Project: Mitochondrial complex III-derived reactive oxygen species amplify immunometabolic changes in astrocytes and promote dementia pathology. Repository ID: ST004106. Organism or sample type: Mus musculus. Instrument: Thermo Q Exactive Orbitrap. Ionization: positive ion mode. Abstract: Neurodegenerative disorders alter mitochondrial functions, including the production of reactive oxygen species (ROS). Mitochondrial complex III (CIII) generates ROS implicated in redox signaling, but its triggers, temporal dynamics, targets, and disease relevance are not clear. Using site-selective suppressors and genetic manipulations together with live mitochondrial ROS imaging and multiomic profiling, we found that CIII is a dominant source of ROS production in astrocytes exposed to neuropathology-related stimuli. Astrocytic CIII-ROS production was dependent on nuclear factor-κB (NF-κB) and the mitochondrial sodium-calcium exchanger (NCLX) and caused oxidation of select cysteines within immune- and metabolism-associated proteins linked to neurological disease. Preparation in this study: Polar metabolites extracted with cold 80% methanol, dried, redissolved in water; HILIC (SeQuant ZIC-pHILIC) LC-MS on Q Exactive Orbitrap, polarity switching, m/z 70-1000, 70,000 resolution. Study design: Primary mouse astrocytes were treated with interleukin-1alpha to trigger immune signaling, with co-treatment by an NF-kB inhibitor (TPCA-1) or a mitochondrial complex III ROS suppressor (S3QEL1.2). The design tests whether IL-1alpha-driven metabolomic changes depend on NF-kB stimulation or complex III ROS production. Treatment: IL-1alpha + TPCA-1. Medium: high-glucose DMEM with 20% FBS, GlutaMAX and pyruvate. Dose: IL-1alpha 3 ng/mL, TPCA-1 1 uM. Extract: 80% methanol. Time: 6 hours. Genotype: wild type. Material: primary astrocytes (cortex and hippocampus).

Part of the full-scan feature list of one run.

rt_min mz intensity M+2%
10.84 313.063 1.9e5 -
10.84 298.053 1.9e5 -
10.84 156.069 1.9e5 -
10.84 412.106 1.4e5 -
10.84 173.021 1.4e5 -
10.84 77.036 1.3e5 -
10.84 192.086 1.3e5 -
10.84 214.067 1.2e5 -
10.84 219.047 1.1e5 -
10.84 148.096 1.0e5 -
10.84 362.131 8.6e4 -
10.84 350.120 7.9e4 -
10.84 225.087 7.6e4 -
10.84 213.093 7.3e4 -
10.86 188.066 4.2e5 -
10.86 273.107 4.1e5 -
10.86 320.036 2.3e5 -
10.86 289.048 2.2e5 -
10.86 172.060 2.1e5 -
10.86 228.097 2.0e5 -
10.86 77.281 1.5e5 -
10.86 246.156 1.5e5 -
10.86 228.110 1.3e5 -
10.86 408.233 1.2e5 -
10.86 335.124 1.1e5 -
10.86 138.055 1.0e5 -
10.86 161.128 9.9e4 -
10.86 462.058 8.8e4 -
10.86 127.039 8.5e4 -
10.86 168.076 3.6e4 -
10.87 106.046 4.2e5 -
10.87 189.087 4.0e5 -
10.87 204.134 2.8e5 -
10.87 323.144 2.3e5 -
10.87 901.150 1.9e5 -
10.87 244.078 1.6e5 -
10.87 294.040 1.5e5 -
10.87 367.182 1.3e5 -
10.87 99.055 1.3e5 -
10.87 276.155 1.2e5 -
10.87 342.138 1.0e5 -
10.87 122.027 9.4e4 -
10.87 342.072 8.5e4 -
10.87 175.107 7.4e4 -
10.89 453.087 1.9e5 -
10.89 879.170 1.7e5 -
10.89 345.126 1.3e5 -
10.89 185.053 9.0e4 -
10.91 154.044 4.0e5 -
10.91 418.192 3.7e5 -
10.91 195.003 3.6e5 -
10.91 218.067 2.9e5 -
10.91 475.083 2.4e5 -
10.91 306.061 1.6e5 -
10.91 338.155 1.5e5 -
10.91 365.056 1.5e5 -
10.91 813.682 1.5e5 -
10.91 285.083 1.4e5 -
10.91 646.173 1.3e5 -
10.91 236.058 1.3e5 -
10.91 351.212 1.2e5 -
10.91 568.183 1.2e5 -
10.91 288.118 1.2e5 -
10.91 312.177 1.1e5 -
10.91 762.592 1.1e5 -
10.91 191.040 9.8e4 -
10.91 217.060 9.8e4 -
10.91 427.150 9.7e4 -
10.91 276.000 9.6e4 -
10.91 440.174 8.7e4 -
10.91 126.066 8.2e4 -
10.91 382.068 8.2e4 -
10.91 220.100 4.2e4 -
10.93 448.117 3.0e5 -
10.93 372.318 2.8e5 -
10.93 105.042 2.8e5 -
10.93 255.043 2.6e5 -
10.93 218.149 2.6e5 -
10.93 218.113 2.4e5 -
10.93 310.035 2.2e5 -
10.93 381.078 2.2e5 -
10.93 114.055 2.0e5 -
10.93 220.063 1.6e5 -
10.93 470.099 1.3e5 -
10.93 317.095 1.3e5 -
10.93 295.113 1.3e5 -
10.93 146.081 1.3e5 -
10.93 139.050 1.1e5 -
10.93 241.154 1.1e5 -
10.93 112.087 8.9e4 -
10.93 362.101 8.3e4 -
10.93 362.083 8.2e4 -
10.93 112.050 7.6e4 -
10.93 263.073 7.6e4 -
10.95 338.104 4.2e5 -
10.95 349.117 3.9e5 -
10.95 72.081 3.9e5 -
10.95 190.107 3.7e5 -
10.95 147.112 3.4e5 -
10.95 146.165 2.6e5 -
10.95 261.144 2.4e5 -
10.95 185.032 2.4e5 -
10.95 184.027 2.2e5 -
10.95 204.086 2.0e5 -
10.95 360.086 1.9e5 -
10.95 385.128 1.9e5 -
10.95 150.058 1.9e5 -
10.95 86.096 1.9e5 -
10.95 244.092 1.5e5 -
10.95 788.613 1.3e5 -
10.95 231.064 1.2e5 -
10.95 731.604 1.2e5 -
10.95 276.166 1.2e5 -
10.95 142.948 1.1e5 -
10.95 166.054 1.1e5 -
10.95 115.086 1.1e5 -
10.95 151.047 9.9e4 -
10.95 206.102 9.8e4 -
10.95 448.165 9.1e4 -
10.95 244.165 9.0e4 -
10.95 203.052 8.9e4 -
10.95 277.037 8.5e4 -
10.95 185.091 8.3e4 -
10.95 149.071 8.1e4 -
10.95 216.086 8.0e4 -
10.95 389.177 7.7e4 -
10.95 336.086 7.1e4 -
10.95 130.097 6.9e4 -
10.95 360.138 5.1e4 -
10.95 422.078 3.9e4 -
10.97 234.076 3.1e5 -
10.97 113.071 3.0e5 -
10.97 220.081 2.6e5 -
10.97 170.092 2.6e5 -
10.97 177.100 1.6e5 -
10.97 229.066 1.5e5 -
10.97 250.051 1.3e5 -
10.97 356.156 1.2e5 -
10.97 133.097 1.2e5 -
10.97 320.145 1.1e5 -
10.97 284.171 1.1e5 -
10.97 124.024 1.1e5 -
10.97 248.160 1.1e5 -
10.97 318.176 1.0e5 -
10.97 178.058 9.7e4 -
10.97 156.085 9.1e4 -
10.97 208.118 7.6e4 -
10.97 473.119 7.0e4 -
10.97 206.048 6.2e4 -
10.97 165.054 3.7e4 -
10.99 340.027 4.2e5 -
10.99 188.040 2.1e5 -
10.99 160.060 2.1e5 -
10.99 276.047 1.7e5 -
10.99 79.029 1.6e5 -
10.99 200.103 1.4e5 -
10.99 703.573 1.3e5 -
10.99 732.551 8.9e4 -
10.99 111.091 7.7e4 -
10.99 310.106 6.1e4 -
10.99 165.046 4.1e4 -
11.01 199.144 4.2e5 -
11.01 241.129 4.0e5 -
11.01 290.084 3.8e5 -
11.01 734.568 3.1e5 -
11.01 761.586 2.4e5 -
11.01 810.598 1.7e5 -
11.01 786.598 1.2e5 -
11.01 443.092 1.2e5 -
11.01 141.066 8.8e4 -
11.01 782.566 8.5e4 -
11.03 477.127 3.7e5 -
11.03 311.084 2.8e5 -
11.03 455.145 2.3e5 -
11.03 514.176 1.7e5 -
11.03 443.139 1.6e5 -
11.03 561.180 1.5e5 -
11.03 416.127 1.0e5 -
11.03 393.117 7.7e4 -
11.03 284.032 7.1e4 -
11.05 251.069 4.2e5 -
11.05 352.111 1.8e5 -
11.05 381.150 1.7e5 -
11.05 492.194 1.3e5 -
11.05 304.031 1.1e5 -
11.05 487.097 1.0e5 -
11.05 494.150 8.3e4 -
11.05 270.148 8.1e4 -
11.05 301.114 3.6e4 -
11.07 359.168 2.9e5 -
11.07 184.055 1.9e5 -
11.07 425.043 1.3e5 -
11.07 207.078 1.0e5 -
11.07 152.070 9.8e4 -
11.07 181.028 7.9e4 -
11.07 449.087 7.5e4 -
11.09 184.091 3.0e5 -
11.09 184.052 2.3e5 -
11.09 297.588 2.1e5 -
11.09 215.570 2.0e5 -
11.09 335.579 1.3e5 -
11.09 316.574 1.3e5 -
11.09 377.150 9.3e4 -
11.09 184.116 8.0e4 -
11.11 531.136 3.0e5 -
11.11 86.096 2.2e5 -
11.11 84.064 1.9e5 -
11.11 469.656 1.5e5 -
11.11 339.142 1.1e5 -
11.11 424.195 5.3e4 -
11.11 493.122 5.0e4 -
11.11 120.090 4.2e4 -
11.13 202.180 3.8e5 -
11.13 270.064 2.7e5 -
11.13 183.061 2.4e5 -
11.13 91.783 2.1e5 -
11.13 572.186 1.3e5 -
11.13 283.045 1.3e5 -
11.13 542.656 1.2e5 -
11.13 169.133 5.8e4 -
11.13 80.973 4.8e4 -
11.13 470.156 4.1e4 -
11.15 166.026 3.7e5 -
11.15 98.984 3.3e5 -
11.15 696.201 2.7e5 -
11.15 441.175 1.8e5 -
11.17 307.090 2.0e5 -
11.17 471.140 1.6e5 -
11.17 531.665 1.5e5 -
11.17 440.132 1.2e5 -
11.17 71.072 5.3e4 -
11.17 116.143 4.2e4 -
11.19 140.010 2.0e5 -
11.19 84.044 1.9e5 -
11.19 674.222 1.9e5 -
11.19 685.207 1.4e5 -
11.19 744.262 1.0e5 -
11.19 153.051 4.2e4 -
11.21 186.033 1.3e5 -
11.21 151.096 1.1e5 -
11.21 184.006 9.7e4 -
11.21 80.973 6.7e4 -
11.23 433.112 1.7e5 -
11.23 197.164 1.6e5 -
11.23 529.112 1.5e5 -
11.23 162.021 1.1e5 -
11.23 210.100 1.1e5 -
11.23 450.157 1.0e5 -
11.23 551.123 9.6e4 -
11.23 336.139 7.9e4 -
11.23 143.081 3.6e4 -
11.23 227.060 3.6e4 -
11.23 161.092 3.4e4 -
11.25 166.051 3.1e5 -
11.25 798.239 2.3e5 -
11.25 820.214 1.9e5 29
11.25 399.074 9.3e4 -
11.25 76.020 9.1e4 -
11.25 459.184 9.0e4 -
11.25 759.637 8.0e4 -
11.25 181.044 7.2e4 -
11.27 366.143 2.8e5 -
11.27 208.075 1.6e5 -
11.27 326.126 1.6e5 -
11.27 347.155 1.5e5 -
11.27 463.125 1.0e5 -
11.27 275.110 9.2e4 -
11.27 184.104 8.2e4 -
11.27 199.180 7.8e4 -
11.27 136.075 7.6e4 -
11.29 307.101 2.6e5 -
11.29 77.021 2.4e5 -
11.29 76.021 2.1e5 -
11.29 226.082 1.5e5 -
11.29 291.064 1.4e5 -
11.29 334.124 1.3e5 -
11.29 535.121 1.0e5 -
11.29 390.081 7.6e4 -
11.29 178.109 6.1e4 -
11.29 230.139 6.0e4 -
11.29 789.617 5.6e4 -
11.31 307.082 3.6e5 -
11.31 489.195 3.1e5 -
11.31 519.178 2.7e5 -
11.31 162.022 1.9e5 -
11.31 245.058 1.3e5 -
11.31 922.257 1.3e5 -
11.31 274.103 1.1e5 -
11.31 386.112 9.6e4 -
11.31 412.112 7.7e4 -
11.31 944.230 6.4e4 -
11.31 557.131 6.4e4 -
11.31 169.133 5.1e4 -
11.31 125.107 3.0e4 -
11.33 326.107 1.9e5 -
11.33 308.119 1.3e5 -
11.33 177.087 1.3e5 -
11.33 386.067 1.1e5 -
11.33 176.139 1.1e5 -
11.33 618.173 6.6e4 -
11.33 234.097 5.8e4 -
11.35 613.212 4.0e5 -
11.35 247.166 3.4e5 -
11.35 659.137 1.1e5 -
11.35 762.592 9.0e4 -
11.35 265.111 8.9e4 -
11.35 511.177 7.6e4 -
11.35 389.275 5.9e4 -
11.35 186.052 5.6e4 -
11.35 768.551 5.4e4 -
11.35 215.157 5.2e4 -
11.37 329.091 4.1e5 -
11.37 233.149 3.6e5 -
11.37 635.195 1.5e5 -
11.37 170.096 1.5e5 -
11.37 179.092 1.5e5 -
11.37 335.063 1.4e5 -
11.37 366.096 1.3e5 -
11.37 810.598 1.2e5 -
11.37 175.082 1.2e5 -
11.37 304.161 1.1e5 -
11.37 288.118 1.1e5 -
11.37 432.173 1.1e5 -
11.37 124.075 2.9e4 -
11.39 137.071 2.4e5 -
11.39 186.033 9.6e4 -
11.39 902.240 9.5e4 -
11.39 165.113 8.1e4 -
11.39 732.607 8.0e4 -
11.39 142.032 6.7e4 -
11.39 195.122 6.3e4 -
11.39 127.039 6.2e4 -
11.39 787.665 5.6e4 -
11.39 319.132 5.3e4 -
11.39 353.095 5.1e4 -
11.39 202.107 3.3e4 -
11.41 477.112 2.5e5 -
11.41 556.191 1.9e5 -
11.41 340.027 1.5e5 -
11.41 166.054 1.2e5 -
11.41 593.195 9.7e4 -
11.41 778.222 7.4e4 -
11.41 265.102 7.0e4 -
11.41 353.107 6.9e4 -
11.41 229.227 3.3e4 -
11.41 482.270 2.9e4 -
11.43 271.089 3.2e5 -
11.43 148.050 2.8e5 -
11.43 493.122 2.7e5 -
11.43 734.568 2.1e5 -
11.43 768.120 1.9e5 -
11.43 352.054 1.9e5 -
11.43 189.087 1.8e5 -
11.43 344.084 1.5e5 -
11.43 157.073 1.2e5 -
11.43 924.218 8.9e4 -
11.43 149.080 7.1e4 -
11.43 139.086 6.8e4 -
11.43 250.105 6.5e4 -
11.43 558.157 5.8e4 -
11.45 317.082 4.1e5 16
11.45 339.064 1.1e5 -
11.45 131.047 1.1e5 -
11.45 158.081 1.0e5 -
11.45 206.048 9.7e4 -
11.45 597.154 9.5e4 -
11.45 232.081 8.6e4 -
11.45 345.105 8.5e4 -
11.45 166.107 7.4e4 -
11.45 324.085 6.4e4 -
11.45 228.097 5.8e4 -
11.45 224.128 3.2e4 -
11.45 163.136 3.1e4 -
11.47 617.140 3.8e5 -
11.47 131.034 2.5e5 -
11.47 290.170 2.3e5 -
11.47 457.096 2.2e5 -
11.47 192.024 2.0e5 -
11.47 198.043 1.8e5 -
11.47 172.060 1.7e5 -
11.47 295.113 1.6e5 -
11.47 274.212 1.4e5 -
11.47 275.171 1.4e5 -
11.47 536.175 1.3e5 -
11.47 252.082 1.3e5 -
11.47 639.121 1.2e5 -
11.47 230.050 1.0e5 -
11.47 359.147 9.0e4 -
11.47 289.161 7.3e4 -
11.47 276.155 6.1e4 -
11.47 75.031 5.6e4 -
11.47 195.088 5.4e4 -
11.47 296.106 5.2e4 -
11.47 211.056 5.0e4 -
11.47 138.066 4.2e4 -
11.47 120.102 2.9e4 -
11.49 722.194 1.7e5 -
11.49 226.037 1.2e5 -
11.49 304.099 1.2e5 -
11.49 452.186 1.2e5 -
